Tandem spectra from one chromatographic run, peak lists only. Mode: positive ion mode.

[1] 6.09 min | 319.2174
mz	norm. int. (%)
127.1107	7
148.9890	4
161.8340	6
165.0834	9
225.1734	9
228.1820	11
235.2012	11
251.8308	4
255.2980	11
266.7805	8
279.1914	13
301.1664	12
301.2111	24
302.2103	11
313.7081	7
314.0819	3
316.2372	8
317.1227	7
317.2120	17
319.2199	100

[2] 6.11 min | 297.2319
mz	norm. int. (%)
93.0675	39
137.0989	44
138.0631	29
149.1324	34
163.1203	45
177.0617	44
185.1421	46
191.1479	37
207.2090	39
222.1213	34
226.9540	37
239.2315	40
239.3000	51
243.2138	51
257.2608	39
261.1508	41
261.2249	51
263.2328	28
277.2118	46
282.2751	37
295.1421	48
295.2208	100

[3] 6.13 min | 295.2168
mz	norm. int. (%)
103.0549	19
105.0690	21
119.0891	15
161.0954	14
175.0019	15
177.2232	20
203.1080	21
204.1120	13
221.1163	33
234.2132	22
235.1676	17
237.2213	27
247.9138	19
250.1973	14
253.0165	16
255.2304	18
266.9593	18
277.1786	13
277.2316	15
279.0905	15
280.2954	15
293.2109	100

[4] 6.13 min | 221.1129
mz	norm. int. (%)
78.9813	38
92.8928	45
109.0620	42
118.0852	66
121.1023	41
128.0571	42
133.1005	74
136.0870	53
151.1908	46
161.0980	41
165.0538	51
165.2036	36
179.1131	100
180.1177	78
203.1068	42
204.1149	43
211.8965	43
219.1779	58

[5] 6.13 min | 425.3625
mz	norm. int. (%)
97.0982	25
190.0872	20
269.8254	18
291.1991	16
307.2587	16
312.2257	23
322.3108	77
323.3046	50
341.2002	20
341.2629	38
342.2688	69
343.2722	100
344.2695	32
371.0345	18
383.1624	17
405.3664	19
407.1315	22
422.2324	17
423.2108	25
423.2396	22
423.2730	16
423.3291	18

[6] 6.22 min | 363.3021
mz	norm. int. (%)
127.1536	28
133.0859	41
134.0840	33
135.0884	26
151.0957	25
164.0752	32
177.1109	29
193.1208	30
195.1186	100
196.1363	33
214.8245	30
244.2800	35
251.1306	27
264.2126	25
300.2386	35
308.3558	27
311.7974	37
321.0555	25
323.2453	25
326.3228	31
343.3329	37
361.2322	51

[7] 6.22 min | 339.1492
mz	norm. int. (%)
85.0916	31
96.9338	18
142.9405	100
150.9954	22
153.1504	27
161.8419	27
199.0627	21
202.8094	35
232.9969	31
279.2440	39
281.1664	19
281.2098	23
299.1533	38
314.3188	23
315.9901	25
324.0509	7
337.0989	26
337.1944	20
337.2375	30

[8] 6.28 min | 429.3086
mz	norm. int. (%)
136.9218	37
159.0055	60
211.9051	74
211.9297	55
296.2233	48
296.7271	100
317.2026	87
324.2544	53
324.2968	71
333.1526	47
339.0345	45
340.3293	53
341.3030	40
353.2531	34
365.1349	58
371.1571	45
372.1547	50
385.1557	76
408.9365	42
409.2585	61
425.6705	69
427.2323	61

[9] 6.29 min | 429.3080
mz	norm. int. (%)
129.8586	52
135.0512	63
193.9179	63
207.1260	70
288.1674	55
313.2889	42
319.2317	100
326.6964	50
334.2219	88
336.1422	56
347.1266	67
351.1505	48
361.1830	42
365.1272	56
368.1153	55
371.1728	45
374.1712	75
385.1248	48
403.1297	52
426.3241	53
427.1875	80
427.2649	42

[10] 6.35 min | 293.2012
mz	norm. int. (%)
100.0864	41
114.9342	50
130.1491	43
133.0993	47
153.0739	42
175.1496	47
185.1341	66
213.7725	59
216.0103	45
235.1282	40
241.1975	51
249.2227	45
254.1864	35
260.8906	45
267.7537	42
270.1561	49
274.2179	35
277.1823	47
277.2209	40
290.7886	40
291.1970	100
291.2299	45

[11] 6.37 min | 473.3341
mz	norm. int. (%)
145.0147	72
159.9759	81
197.0458	72
211.2036	98
227.1943	65
233.2063	60
236.1517	70
253.2131	79
265.1383	68
308.2121	91
313.2396	67
320.1890	100
339.1574	84
349.1878	63
387.1313	61
390.1328	61
390.3058	79
407.1440	63
410.1885	77
431.2781	67
457.1748	61
471.3866	60

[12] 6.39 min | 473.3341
mz	norm. int. (%)
154.9313	78
166.0902	95
177.1096	61
183.0521	90
199.1694	64
219.0398	92
221.0711	66
227.1970	71
236.1427	68
249.1851	100
306.1473	56
307.2383	70
336.1206	64
339.1488	64
367.1731	53
387.1316	59
393.1582	64
407.1402	64
409.1426	58
467.4586	59
469.1599	70
469.5092	68

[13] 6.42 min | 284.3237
mz	norm. int. (%)
133.0970	87
137.1364	87
137.9557	72
145.0652	57
175.1496	71
198.1034	67
223.1727	84
239.1217	57
241.2686	67
246.2279	61
246.7498	69
248.2339	61
251.1935	98
256.1768	75
258.1461	71
259.0807	59
261.2251	62
268.2295	66
268.2704	72
269.9599	74
275.1627	100
276.1097	74

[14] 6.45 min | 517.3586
mz	norm. int. (%)
109.0330	60
149.0134	54
157.1015	47
161.9581	48
193.8542	50
239.1277	82
257.1427	46
313.0811	55
315.1969	82
329.2534	78
329.7630	52
333.1966	45
338.2547	100
446.9131	40
457.3151	46
481.3570	46
493.1299	49
510.1534	42
514.3112	56
514.9664	97
515.3485	71
515.3762	66

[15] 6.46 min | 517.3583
mz	norm. int. (%)
232.0828	35
245.1420	41
275.1609	40
289.1884	49
315.1938	40
371.4217	39
421.2472	38
435.2796	46
445.2060	35
457.3274	53
458.3026	48
478.7172	35
482.3560	42
495.3904	41
501.3220	41
503.3294	52
514.3332	46
514.6235	99
514.9584	58
515.2859	46
515.3727	74
515.6249	100

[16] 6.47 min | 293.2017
mz	norm. int. (%)
184.1737	61
186.9554	18
233.1088	64
241.1940	69
251.1615	52
265.1639	79
277.2149	77
279.3498	48
280.7654	56
289.1004	57
291.1921	100

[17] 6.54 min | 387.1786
mz	norm. int. (%)
126.0182	30
133.0833	38
195.0812	54
220.9231	29
231.2926	35
252.1592	50
267.9981	29
273.1562	39
287.1854	37
289.2668	36
295.1082	32
311.2563	33
318.0311	41
329.1981	33
331.1691	29
336.2134	31
336.7223	36
347.7391	33
349.1859	38
384.1767	33
384.6684	29
385.2906	100

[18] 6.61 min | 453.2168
mz	norm. int. (%)
83.9771	44
152.0365	76
179.0324	44
183.2298	70
195.0589	53
249.1850	51
263.1943	43
265.1774	64
271.1548	44
287.1483	60
315.1945	50
388.2013	67
402.1795	100
402.2575	74
402.7627	56
403.2641	80
413.1904	44
413.2673	56
415.2528	54
432.2337	56
441.3014	49
451.3339	69

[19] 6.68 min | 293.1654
mz	norm. int. (%)
76.9115	92
89.9529	88
105.0447	59
112.9774	71
149.0427	30
149.1302	61
151.1079	55
151.1446	80
155.0305	62
161.1286	73
167.1024	29
181.0434	48
182.0518	73
197.1717	53
217.1938	41
248.1305	45
275.9114	100
290.9755	59
291.1283	48
291.3457	24

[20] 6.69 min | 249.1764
mz	norm. int. (%)
104.9162	94
109.0352	77
123.0818	100
190.0985	45
211.1269	83
226.0767	66
227.0955	77
231.2139	85
233.2278	74

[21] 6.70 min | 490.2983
mz	norm. int. (%)
125.0927	27
156.0706	29
157.0742	29
165.0837	30
232.1257	29
241.1451	32
265.1537	45
272.1613	32
283.1575	100
284.1578	31
355.7233	44
373.7237	40
419.2325	38
419.9256	33
423.1825	33
451.2114	38
475.3376	38
487.2422	31
487.2679	31
487.3579	40
488.2278	34
488.3669	41

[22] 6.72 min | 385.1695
mz	norm. int. (%)
131.0795	7
140.0701	9
142.9477	9
165.8517	8
178.0485	8
245.8409	7
263.7112	8
271.1654	24
280.9394	10
289.1721	9
290.8499	7
294.1858	8
316.1881	9
320.2214	13
325.1588	7
338.6834	9
345.2310	7
370.3071	8
379.0833	7
382.3921	7
383.1847	100
383.2717	22

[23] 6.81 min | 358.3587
mz	norm. int. (%)
109.0993	9
137.1290	9
153.9958	12
245.0762	9
254.2493	9
281.2461	38
285.0938	10
288.9276	10
291.0391	10
305.3112	10
311.3291	12
317.2054	10
332.9380	11
337.6795	11
338.3233	11
340.3562	100
340.6926	13
341.3621	10
342.3742	9
350.8515	12
355.2119	9
356.2802	9

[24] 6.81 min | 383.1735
mz	norm. int. (%)
127.1711	59
142.9391	100
153.1326	73
235.1276	59
253.1506	71
254.2143	62
262.1903	66
262.8933	63
271.1684	95
292.3104	58
302.7050	56
315.1844	58
338.7593	68
341.2696	77
346.2921	51
361.2126	53
363.3188	62
363.4136	58
366.0173	56
369.2802	53
381.2590	53
381.3395	60

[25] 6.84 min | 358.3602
mz	norm. int. (%)
102.0522	30
120.0642	30
197.2329	27
201.1458	29
220.9406	29
235.2409	32
244.1116	42
259.1605	32
271.1479	8
281.2440	68
281.2664	33
310.3478	26
312.2926	18
315.1021	23
319.2066	26
322.3480	37
333.1928	18
340.3544	100
341.3584	20
342.1568	8
355.2687	13
356.2767	40

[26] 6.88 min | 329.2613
mz	norm. int. (%)
101.0425	23
119.0829	18
121.0983	25
124.1241	26
131.0910	17
135.1149	19
137.1380	38
167.1436	17
184.8582	18
187.1274	22
219.2149	19
237.2212	100
238.2264	18
239.2389	20
255.2277	20
256.2375	17
269.1954	22
283.2059	21
309.2057	22
311.2570	31
312.2581	21
313.2718	16

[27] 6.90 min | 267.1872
mz	norm. int. (%)
78.0942	29
81.0179	23
103.8649	74
122.1011	16
138.0890	59
155.0676	50
156.9470	43
158.1261	74
181.1238	44
189.1255	47
191.1812	50
205.1602	53
209.1932	51
210.0265	51
229.2178	100
243.8881	63
244.2799	90
265.2131	53

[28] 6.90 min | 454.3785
mz	norm. int. (%)
75.1086	78
76.9010	55
112.9182	88
116.1065	98
146.1051	100
162.0977	75
169.0997	80
228.2004	63
287.1517	73
295.2211	65
317.0877	57
337.3369	65
385.1855	47
387.1708	55
395.3238	41
408.3339	59
411.3074	49
412.1155	80
451.2748	63
452.2689	49
452.3239	73
452.3797	76

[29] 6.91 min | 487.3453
mz	norm. int. (%)
112.0843	97
123.1171	86
172.8080	78
182.0840	98
183.1221	90
200.9401	78
222.1733	55
225.1260	50
255.2349	72
256.2406	59
271.1975	64
294.9544	84
309.1880	74
331.1184	57
349.1695	64
377.2332	57
387.3039	71
415.2848	60
453.3235	59
465.3052	95
484.4180	71
485.4655	100

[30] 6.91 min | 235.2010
mz	norm. int. (%)
91.0510	67
92.0566	47
95.0811	32
107.0883	56
137.1317	43
149.1375	89
152.1053	23
192.1291	46
213.0806	41
215.0695	37
217.1528	27
217.1917	76
218.1963	42
219.2048	100

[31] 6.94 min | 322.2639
mz	norm. int. (%)
138.1404	64
217.9100	43
248.1241	97
252.1153	64
259.2376	67
261.8849	100
280.8358	88
281.9543	59
286.7199	48
286.7503	24
287.2426	52
289.3141	34
290.2831	64
303.2808	41
320.0110	34
320.2267	48

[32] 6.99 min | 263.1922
mz	norm. int. (%)
130.9086	46
186.2215	100
200.8439	54
203.1437	44
216.9502	58
219.2222	72
229.1723	42
242.8725	56
247.2156	77
261.1255	84
261.1767	49

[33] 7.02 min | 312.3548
mz	norm. int. (%)
120.8352	73
126.1364	73
202.7919	46
203.8192	41
207.9516	56
227.2312	63
234.1340	44
270.1884	68
271.2002	100
279.0838	48
291.8447	60
295.2616	49
310.1927	81

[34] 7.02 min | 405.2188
mz	norm. int. (%)
125.0991	8
133.0876	14
206.8996	8
227.1518	13
273.1869	8
280.1555	8
297.1671	14
298.1826	8
321.8755	7
324.9178	9
325.2156	15
325.2717	100
326.2738	52
326.3289	11
327.2791	11
343.2031	8
360.2566	7
367.2105	11
385.4254	14
390.3329	11
402.3864	10
403.2852	9

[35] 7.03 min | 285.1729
mz	norm. int. (%)
111.1169	98
206.7765	44
213.1180	36
218.9216	41
224.2176	100
225.2301	71
225.2869	16
239.2045	85
240.2029	58
242.2214	18
245.0764	38
249.2569	49
249.8228	58
263.7237	14
279.2733	35
283.1549	39

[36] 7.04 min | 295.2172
mz	norm. int. (%)
78.1027	11
133.1012	17
164.0695	16
195.0611	13
205.1481	22
209.0978	26
218.1680	19
257.2507	16
264.0660	21
279.2663	18
293.1582	8
293.2014	15
293.2107	32
293.2669	18
295.2205	100

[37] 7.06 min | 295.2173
mz	norm. int. (%)
91.0489	41
191.9327	58
196.2276	67
215.1711	44
226.9477	48
232.8139	58
237.2229	62
239.2073	45
251.2055	100
257.1870	58
258.7149	26
261.2663	64
277.2147	37
279.1667	21
293.1686	21
293.2061	47

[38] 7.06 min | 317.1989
mz	norm. int. (%)
111.0833	65
112.9073	37
125.1324	58
139.1079	100
169.9207	58
187.9826	78
223.2093	57
246.1055	75
267.3038	53
271.1934	85
271.2361	62
273.1734	55
278.2463	98
283.1983	72
284.0698	48
309.3412	40
314.0709	35
314.3778	42
314.9498	40
315.1935	63

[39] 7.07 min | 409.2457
mz	norm. int. (%)
75.9299	63
131.0359	68
135.0510	63
157.0862	67
161.9477	68
206.0243	70
222.2261	57
225.9055	67
247.2434	88
278.1367	72
278.1633	92
280.1685	55
297.1803	82
310.1959	100
315.1723	62
343.2161	82
344.2027	82
351.0715	82
392.3485	75
392.3824	57
407.3158	62
407.6975	58

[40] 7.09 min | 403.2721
mz	norm. int. (%)
181.1263	77
199.1271	89
205.1857	84
237.7571	75
274.2508	54
279.1673	71
291.1654	55
325.2746	66
326.2865	54
335.2780	64
345.2234	98
346.2003	75
352.8684	88
361.2399	77
365.1696	100
385.1602	70
388.2874	61
400.3294	52
400.3772	57
401.1024	75
401.2578	66
401.3277	75

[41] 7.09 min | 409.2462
mz	norm. int. (%)
147.1123	85
152.9901	72
183.0143	72
185.8687	77
231.0987	57
254.0278	51
273.1905	79
274.8510	61
279.1673	54
285.1348	39
285.1819	51
297.1768	67
308.2297	57
324.2369	80
327.2579	75
343.1888	52
347.2640	43
353.2685	52
365.2875	82
382.6643	70
407.2064	98
407.3087	100

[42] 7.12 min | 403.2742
mz	norm. int. (%)
115.1243	40
116.0423	18
174.9971	34
201.8611	54
255.2510	8
264.9606	40
266.1964	62
289.1487	38
290.1514	40
307.2212	53
325.2704	100
334.6594	54
347.1644	36
347.3128	38
347.8249	33
358.2959	53
358.3207	61
385.2819	30
400.3156	64
401.1668	44
401.2760	49
401.3138	56

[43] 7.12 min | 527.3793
mz	norm. int. (%)
100.9726	27
135.1209	30
143.1063	27
211.1589	33
218.1249	28
247.1723	29
275.2245	37
277.1429	27
285.1827	28
290.2192	28
301.2018	34
309.2934	37
327.2261	28
341.2343	28
351.2520	30
371.2488	28
471.2321	36
484.1951	31
485.3038	28
524.3206	41
524.9879	34
527.3867	100

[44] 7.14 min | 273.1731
mz	norm. int. (%)
95.0849	19
123.1185	25
138.1380	19
139.1128	22
140.1194	19
152.1542	13
193.2008	11
201.2024	15
212.2202	15
229.2170	42
229.2808	11
229.7935	8
230.0802	15
230.2206	100
230.7872	15
231.2143	19
235.1277	16
248.2244	36
248.2463	14
253.2131	13
271.1186	11
271.2759	22

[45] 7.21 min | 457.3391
mz	norm. int. (%)
90.9882	47
179.1068	53
182.1078	32
210.8317	79
229.2083	42
303.1523	71
316.3434	45
323.1817	62
324.2617	41
348.2806	44
435.1552	68
438.1539	45
439.2878	39
441.3133	44
441.3844	36
441.9198	48
446.3408	55
453.1490	33
455.2996	59
455.3948	100
455.4244	67

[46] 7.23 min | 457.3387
mz	norm. int. (%)
150.1326	68
223.8606	55
258.0714	100
275.7746	79
295.1890	84
296.2021	61
313.2068	66
320.3838	71
323.1972	68
343.1321	75
351.2090	79
360.2594	57
397.2000	75
398.2161	59
416.2894	86
426.6967	71
437.0868	61
438.2610	68
439.3700	79
455.2684	63
455.3620	95
455.4130	73

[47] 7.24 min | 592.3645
mz	norm. int. (%)
219.1125	59
226.9503	68
258.1450	100
298.3084	67
311.2374	70
318.2037	60
320.1380	57
376.3661	87
448.2885	57
459.1797	60
526.3220	73
544.3082	83
548.3369	65
553.3398	84
562.8516	65
565.2719	67
569.2917	65
573.3996	68
582.3875	60
589.3556	60
589.4310	92
590.4268	63

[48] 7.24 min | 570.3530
mz	norm. int. (%)
226.9473	78
269.2430	65
294.9189	57
312.2108	65
329.2977	55
330.1904	54
363.9369	54
385.2563	60
434.6974	72
435.1682	69
444.2731	77
479.3346	55
489.2904	55
513.4116	63
535.8024	68
560.3801	57
567.8443	62
567.9016	89
568.0435	57
568.3811	94
568.4464	100
568.7838	58

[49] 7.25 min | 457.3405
mz	norm. int. (%)
109.1035	54
121.1009	61
157.0961	98
184.8872	58
186.0446	58
219.9178	58
247.2213	89
267.1605	56
313.2424	39
320.9829	42
321.6858	75
323.1975	58
348.2466	26
350.7060	58
354.3682	65
383.2202	28
386.2575	53
387.8590	61
413.1689	33
415.3483	61
417.7612	100
454.3141	54

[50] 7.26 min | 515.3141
mz	norm. int. (%)
113.9884	5
133.0920	6
177.1032	6
197.2269	5
217.1198	6
239.1464	6
254.1349	5
285.2748	7
312.2076	5
319.9710	5
321.2040	5
329.3270	6
428.3391	7
435.3656	100
436.3704	20
437.3738	6
438.3615	7
447.1645	5
512.2853	8
513.2982	7
513.3552	13
513.8091	6

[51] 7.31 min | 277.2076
mz	norm. int. (%)
111.1191	96
129.1293	98
149.0207	96
181.1182	73
233.1576	100
249.9142	69
255.1328	98

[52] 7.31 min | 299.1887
mz	norm. int. (%)
91.0529	49
111.0793	48
119.0892	44
123.1148	43
129.0976	38
133.0992	40
138.1356	50
139.1128	56
154.1345	44
164.1463	41
170.0481	44
179.1815	48
219.9684	39
220.2115	100
239.2262	42
240.2401	49
252.8711	44
253.2147	77
254.2212	55
255.2314	40
256.2369	81
283.1686	52

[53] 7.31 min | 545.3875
mz	norm. int. (%)
167.0713	32
170.0377	47
178.0589	54
188.9694	37
263.2070	37
277.1788	56
290.2084	44
291.2536	38
292.9953	38
293.1741	100
293.1797	85
294.1719	48
311.1931	98
342.1570	38
428.2866	39
460.2695	38
477.2861	57
500.3604	33
504.3708	68
507.5853	39
543.3215	34
543.8691	82

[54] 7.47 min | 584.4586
mz	norm. int. (%)
133.0846	23
187.1513	14
222.0749	13
227.1247	15
283.2600	12
285.2822	13
287.1926	20
293.7415	16
322.2432	15
324.2542	15
330.3177	12
445.2688	24
496.5028	14
501.3263	14
510.3595	15
511.5743	13
529.1349	13
563.3960	16
567.4478	100
568.4506	31
569.4473	22
582.3119	15

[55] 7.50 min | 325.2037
mz	norm. int. (%)
98.1026	27
101.0699	22
129.0722	26
161.0974	25
197.7971	24
216.1906	25
245.2251	32
259.9931	25
264.9653	21
273.2582	26
277.2165	26
278.2123	25
291.2591	27
307.1424	23
308.3015	28
309.2630	26
317.2018	21
322.2100	21
322.2458	21
323.1917	35
323.2519	100
323.6872	22

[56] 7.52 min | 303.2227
mz	norm. int. (%)
95.0845	72
133.0069	72
186.1856	68
207.8477	86
236.1385	86
243.2316	68
245.2285	60
255.1987	82
262.1223	94
265.1924	46
281.1750	72
290.0684	42
299.1931	100
301.1411	64
301.2170	74

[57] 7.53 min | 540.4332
mz	norm. int. (%)
156.1892	25
177.1141	52
182.8951	22
221.1358	39
277.1745	24
281.2285	29
285.2749	25
287.1942	24
288.1935	31
289.1776	25
299.1862	36
327.1991	41
347.3183	27
374.7461	23
395.2864	28
407.2508	28
418.3467	23
435.3782	27
497.3270	25
523.4135	100
525.4142	37
537.3528	31

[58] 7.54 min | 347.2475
mz	norm. int. (%)
79.0822	49
138.1380	40
151.0930	39
169.1875	17
174.0476	49
237.9780	31
246.9654	41
247.2376	38
253.2511	27
263.1263	42
271.2759	34
287.2425	11
299.1666	42
306.3386	34
327.2872	35
329.3025	38
342.1902	38
345.1641	56
345.2366	100

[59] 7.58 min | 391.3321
mz	norm. int. (%)
102.9277	28
127.1466	44
133.0843	47
151.0856	43
176.0936	32
183.1003	47
195.1226	100
196.1187	31
197.9883	43
263.2262	37
285.2685	55
321.2434	38
322.2398	32
322.2827	52
325.1978	43
325.2740	43
333.7852	43
343.2216	40
353.2794	47
362.2199	37
388.3767	40
389.4095	37

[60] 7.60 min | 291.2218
mz	norm. int. (%)
158.9603	64
181.0859	83
201.1880	79
259.2083	34
264.2539	100
289.1274	77
289.1579	57
289.1825	64
289.2113	81
289.2391	68

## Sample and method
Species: Homo sapiens
MS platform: maXis
Preparation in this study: Skin swabs extracted in 50% ethanol, analysed by LC-MS/MS on a Bruker maXis qTOF.
Study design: Skin swab samples were collected from 17 facial spots of one volunteer every day for 10 days to map the skin surface chemistry over time. Beauty products used by the subject were also analysed to relate skin molecules to product exposure.
Material: facial skin swab
Time: day 4
Project: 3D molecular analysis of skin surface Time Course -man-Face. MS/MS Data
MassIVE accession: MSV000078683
